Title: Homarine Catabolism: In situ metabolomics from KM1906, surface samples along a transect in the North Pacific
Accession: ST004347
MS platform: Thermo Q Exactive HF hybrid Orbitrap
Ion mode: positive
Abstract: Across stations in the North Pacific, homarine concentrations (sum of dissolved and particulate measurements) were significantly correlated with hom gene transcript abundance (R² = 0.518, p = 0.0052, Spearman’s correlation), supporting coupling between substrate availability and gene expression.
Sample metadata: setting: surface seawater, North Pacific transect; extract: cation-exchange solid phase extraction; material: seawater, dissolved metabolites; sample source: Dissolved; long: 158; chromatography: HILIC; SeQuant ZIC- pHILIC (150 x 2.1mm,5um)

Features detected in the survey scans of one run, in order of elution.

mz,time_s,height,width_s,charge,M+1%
153.077,198,1.6e4,12,-,-
173.128,198,1.6e4,21,-,-
193.095,198,1.6e4,7,-,-
246.243,198,1.6e4,31,-,-
186.066,199,3.6e4,32,-,-
121.059,199,2.7e4,19,-,-
151.050,199,1.8e4,27,-,-
408.368,199,1.7e4,11,-,-
216.159,199,1.5e4,20,-,-
432.238,199,1.5e4,19,-,-
251.223,199,1.5e4,6,-,-
278.211,199,1.5e4,11,-,-
316.285,200,2.0e4,17,-,-
180.982,201,1.5e4,6,-,-
304.175,202,1.6e4,5,-,-
150.055,204,3.8e4,64,-,-
278.903,204,2.7e4,30,-,-
366.373,204,2.0e4,39,-,-
121.053,204,1.9e4,13,-,-
278.202,204,1.9e4,16,-,-
174.033,204,1.5e4,17,-,-
112.112,204,1.4e4,4,-,-
170.154,206,1.9e4,20,-,-
206.970,206,1.6e4,7,-,-
384.146,206,1.6e4,10,-,-
230.085,206,1.5e4,18,-,-
185.154,207,1.8e4,28,-,-
128.082,207,1.7e4,24,-,-
126.055,208,1.8e4,37,-,-
177.066,209,2.4e4,95,-,-
160.097,209,1.9e4,72,-,-
258.279,209,1.5e4,7,-,-
104.107,210,1.7e4,29,-,-
87.045,210,1.6e4,27,-,-
172.133,210,1.4e4,21,-,-
102.067,211,1.7e4,13,-,-
108.045,211,1.5e4,14,-,-
115.087,213,1.6e4,15,-,-
130.005,213,1.5e4,17,-,-
236.952,214,6.2e4,18,-,-
217.061,214,2.1e4,36,-,-
246.133,214,2.1e4,37,-,-
218.936,214,2.0e4,94,-,-
124.112,214,1.7e4,29,-,-
109.065,214,1.6e4,23,-,-
304.175,214,1.5e4,10,-,-
227.212,214,1.5e4,11,-,-
105.045,215,3.4e4,50,-,-
148.039,215,2.0e4,40,-,-
154.050,215,1.5e4,7,-,-
256.059,215,1.5e4,23,-,-
447.347,215,1.4e4,6,-,-
145.985,215,1.4e4,30,-,-
173.071,216,7.1e4,37,-,-
136.112,216,1.9e4,27,-,-
119.061,216,1.9e4,48,-,-
382.130,216,1.8e4,53,-,-
284.294,216,1.7e4,90,-,-
160.133,216,1.7e4,34,-,-
214.984,216,1.5e4,16,-,-
340.348,217,2.5e4,19,-,-
158.081,217,2.3e4,47,-,-
184.108,217,1.5e4,9,-,-
121.040,218,5.6e4,37,-,-
117.074,218,1.7e4,29,-,-
239.128,219,1.7e4,23,-,-
65.027,219,1.6e4,12,-,-
246.243,220,1.5e4,11,-,-
211.097,220,1.4e4,9,-,-
399.109,221,3.3e4,108,-,-
428.275,221,1.6e4,55,-,-
145.097,222,2.4e4,37,-,-
105.034,222,2.2e4,179,-,-
227.318,222,2.1e4,10,-,-
151.112,222,1.8e4,6,-,-
234.134,222,1.7e4,58,-,-
162.066,222,1.6e4,38,-,-
111.044,223,1.9e4,55,-,-
222.112,223,1.7e4,33,-,-
399.394,223,1.6e4,6,-,-
416.373,223,1.4e4,10,-,-
398.994,223,1.4e4,7,-,-
213.160,224,2.4e4,97,-,-
126.044,224,2.2e4,34,-,-
438.379,224,2.2e4,87,-,-
113.060,224,1.8e4,20,-,-
104.037,224,1.7e4,9,-,-
180.982,224,1.6e4,36,-,-
139.075,224,1.5e4,18,-,-
478.865,224,2.7e4,56,-,-
160.023,224,2.2e4,103,-,-
143.107,224,1.8e4,21,-,-
125.036,224,1.7e4,32,-,-
190.964,225,3.4e4,17,-,-
188.966,225,3.2e4,20,-,-
193.095,225,2.0e4,56,-,-
170.045,225,1.6e4,26,-,-
84.058,226,2.8e4,99,-,-
240.065,226,1.7e4,20,-,-
96.056,227,4.4e4,15,-,-
175.050,227,2.9e4,62,-,-
105.070,227,1.9e4,50,-,-
268.154,227,1.8e4,12,-,-
116.035,227,1.7e4,12,-,-
88.096,227,1.6e4,65,-,-
437.345,227,1.5e4,10,-,-
202.032,227,1.4e4,19,-,-
98.060,228,3.3e4,38,-,-
123.055,228,3.1e4,7,-,-
117.102,228,2.0e4,39,-,-
180.065,228,1.9e4,27,-,-
60.058,228,1.8e4,10,-,-
101.108,229,2.5e4,78,-,-
179.064,229,2.3e4,130,-,-
117.041,229,2.2e4,17,-,-
288.253,229,1.7e4,15,-,-
166.050,230,5.4e4,47,-,-
159.999,230,3.8e4,24,-,-
136.039,230,2.6e4,19,-,-
469.938,230,1.8e4,27,-,-
108.045,230,1.7e4,7,-,-
161.005,231,6.7e4,23,-,-
82.066,231,1.9e4,81,-,-
399.891,231,1.8e4,34,-,-
262.238,231,1.6e4,9,-,-
133.063,232,1.6e4,14,-,-
157.086,232,1.5e4,17,-,-
350.326,232,1.4e4,12,-,-
251.223,234,1.8e4,34,-,-
140.082,234,1.7e4,12,-,-
432.238,234,1.7e4,48,-,-
165.066,235,3.4e4,29,-,-
72.045,235,2.6e4,35,-,-
73.040,235,1.6e4,17,-,-
278.211,235,1.5e4,11,-,-
162.055,235,1.5e4,20,-,-
200.968,235,1.5e4,21,-,-
552.871,236,2.6e4,83,-,-
101.079,236,2.1e4,22,-,-
202.217,236,1.9e4,17,-,-
318.300,236,1.8e4,34,-,-
141.066,236,1.6e4,14,-,-
212.033,236,1.5e4,6,-,-
109.065,236,1.5e4,6,-,-
327.078,236,1.5e4,7,-,-
159.030,237,2.4e4,75,-,-
153.077,237,2.0e4,76,-,-
218.211,237,1.7e4,124,-,-
227.212,237,1.7e4,17,-,-
215.164,237,1.6e4,38,-,-
259.169,237,1.5e4,16,-,-
240.170,237,1.4e4,8,-,-
150.085,237,2.1e4,45,-,-
425.267,237,1.7e4,60,-,-
212.165,237,1.5e4,12,-,-
182.118,238,2.5e4,39,-,-
139.061,238,2.3e4,21,-,-
126.074,238,2.2e4,73,-,-
394.353,238,1.9e4,8,-,-
228.123,238,1.5e4,15,-,-
131.162,238,1.5e4,21,-,-
230.248,239,5.8e4,237,-,-
173.128,239,1.6e4,29,-,-
366.373,239,1.6e4,14,-,-
338.056,241,2.7e4,21,-,-
60.058,241,1.7e4,10,-,-
140.045,242,6.7e4,24,-,-
371.327,242,2.0e4,25,-,-
154.050,242,1.8e4,33,-,-
383.114,242,1.8e4,32,-,-
316.284,242,1.7e4,52,-,-
140.082,242,1.6e4,36,-,-
209.013,244,2.6e4,86,-,-
140.034,245,5.7e4,34,-,-
218.072,246,2.6e4,33,-,-
316.188,246,2.0e4,8,-,-
262.238,247,1.7e4,9,-,-
184.108,247,1.7e4,18,-,-
170.045,248,3.5e4,19,-,-
356.279,248,1.7e4,27,-,-
113.079,248,1.5e4,8,-,-
113.035,249,2.5e4,32,-,-
199.054,249,2.1e4,108,-,-
115.087,249,1.9e4,34,-,-
145.985,249,1.7e4,8,-,-
322.910,249,1.7e4,48,-,-
460.269,249,1.5e4,34,-,-
126.128,250,1.9e4,42,-,-
139.075,250,1.8e4,26,-,-
184.038,250,1.7e4,27,-,-
185.117,250,1.6e4,13,-,-
126.055,250,1.6e4,8,-,-
180.982,250,1.5e4,9,-,-
200.128,251,2.4e4,137,-,-
209.102,251,1.5e4,21,-,-
113.060,252,1.4e4,25,-,-
172.039,254,7.6e4,38,-,-
165.139,254,2.3e4,72,-,-
200.968,254,1.6e4,12,-,-
217.061,254,1.6e4,11,-,-
